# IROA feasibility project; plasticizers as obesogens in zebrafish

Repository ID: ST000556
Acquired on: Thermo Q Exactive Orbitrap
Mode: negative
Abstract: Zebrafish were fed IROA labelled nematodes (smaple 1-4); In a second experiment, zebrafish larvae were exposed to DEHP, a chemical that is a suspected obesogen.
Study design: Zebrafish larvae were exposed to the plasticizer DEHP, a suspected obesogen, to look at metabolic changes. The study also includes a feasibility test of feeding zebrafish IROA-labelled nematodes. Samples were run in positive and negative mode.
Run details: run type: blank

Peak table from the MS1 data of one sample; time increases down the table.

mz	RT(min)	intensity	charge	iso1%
111.973	6.37	6.0e3	-	-
328.908	6.38	6.7e3	-	-
256.901	6.39	7.7e3	-	-
128.010	6.39	6.4e3	-	-
242.042	6.40	1.0e4	-	-
131.018	6.40	6.4e3	-	-
104.035	6.40	5.7e3	-	-
112.989	6.42	9.0e3	-	-
91.093	6.42	5.3e3	-	-
88.899	6.43	3.6e4	-	-
109.004	6.43	9.9e3	-	-
302.899	6.43	7.2e3	-	-
103.999	6.43	8.9e3	-	-
97.040	6.44	2.3e4	-	-
115.015	6.45	1.4e4	-	-
83.036	6.45	6.3e3	-	-
176.020	6.45	5.5e3	-	-
316.947	6.46	6.1e3	-	-
298.917	6.46	5.0e3	-	-
88.901	6.46	9.6e3	-	-
100.988	6.46	1.3e4	-	-
89.075	6.47	2.5e4	-	-
88.899	6.47	2.1e4	-	-
173.056	6.47	6.1e3	-	-
238.878	6.48	8.2e3	-	-
189.052	6.49	6.0e3	-	-
202.941	6.50	8.5e3	-	-
132.995	6.50	6.0e3	-	-
530.882	6.50	6.7e3	-	-
175.036	6.51	5.5e3	-	-
89.075	6.52	2.0e4	-	-
242.042	6.52	9.9e3	-	-
199.036	6.52	6.0e3	-	-
88.899	6.52	2.0e4	-	-
85.012	6.52	8.2e3	-	-
372.902	6.53	6.3e3	-	-
178.977	6.54	1.1e4	-	-
166.062	6.54	6.9e3	-	-
308.915	6.54	6.8e3	-	-
224.963	6.54	8.6e3	-	-
305.942	6.54	6.5e3	-	-
96.009	6.55	3.5e4	-	-
112.999	6.55	2.9e4	-	-
89.024	6.55	2.6e4	-	-
126.019	6.55	1.9e4	-	-
94.980	6.55	8.6e3	-	-
94.004	6.55	6.6e3	-	-
104.035	6.56	6.7e3	-	-
89.024	6.57	1.9e4	-	-
112.989	6.57	9.6e3	-	-
93.009	6.57	6.2e3	-	-
151.015	6.58	4.9e3	-	-
178.884	6.58	6.7e3	-	-
94.980	6.59	9.4e3	-	-
199.937	6.59	5.9e3	-	-
145.025	6.59	1.2e4	-	-
334.921	6.59	8.0e3	-	-
136.932	6.60	7.5e3	-	-
88.899	6.60	1.7e4	-	-
100.985	6.60	6.6e3	-	-
89.024	6.61	2.3e4	-	-
89.075	6.61	2.1e4	-	-
118.987	6.61	4.6e3	-	-
88.901	6.61	1.4e4	-	-
92.974	6.62	5.5e3	-	-
286.934	6.62	5.2e3	-	-
85.012	6.62	8.1e3	-	-
117.019	6.63	8.9e3	-	-
128.010	6.63	6.0e3	-	-
226.966	6.63	5.1e3	-	-
97.004	6.63	1.8e4	-	-
117.030	6.64	7.3e3	-	-
124.004	6.64	5.4e3	-	-
219.893	6.65	6.9e3	-	-
138.031	6.65	2.7e4	-	-
89.024	6.65	2.5e4	-	-
198.894	6.66	8.6e3	-	-
228.062	6.66	5.5e3	-	-
127.999	6.66	6.1e3	-	-
94.041	6.66	4.6e3	-	-
146.046	6.67	8.6e3	-	-
142.026	6.67	5.5e3	-	-
374.912	6.67	6.2e3	-	-
318.829	6.67	5.0e3	-	-
536.897	6.68	7.8e3	-	-
154.974	6.68	5.7e3	-	-
298.916	6.68	5.7e3	-	-
424.921	6.69	9.5e3	-	-
72.008	6.69	5.9e3	-	-
322.898	6.69	8.0e3	-	-
185.057	6.69	5.7e3	-	-
73.996	6.70	6.3e3	-	-
74.024	6.70	1.4e4	-	-
86.024	6.71	3.3e4	-	-
93.028	6.71	6.3e3	-	-
197.940	6.71	5.3e3	-	-
254.042	6.71	5.3e3	-	-
100.040	6.72	1.7e4	-	-
530.880	6.72	5.6e3	-	-
88.899	6.72	2.1e4	-	-
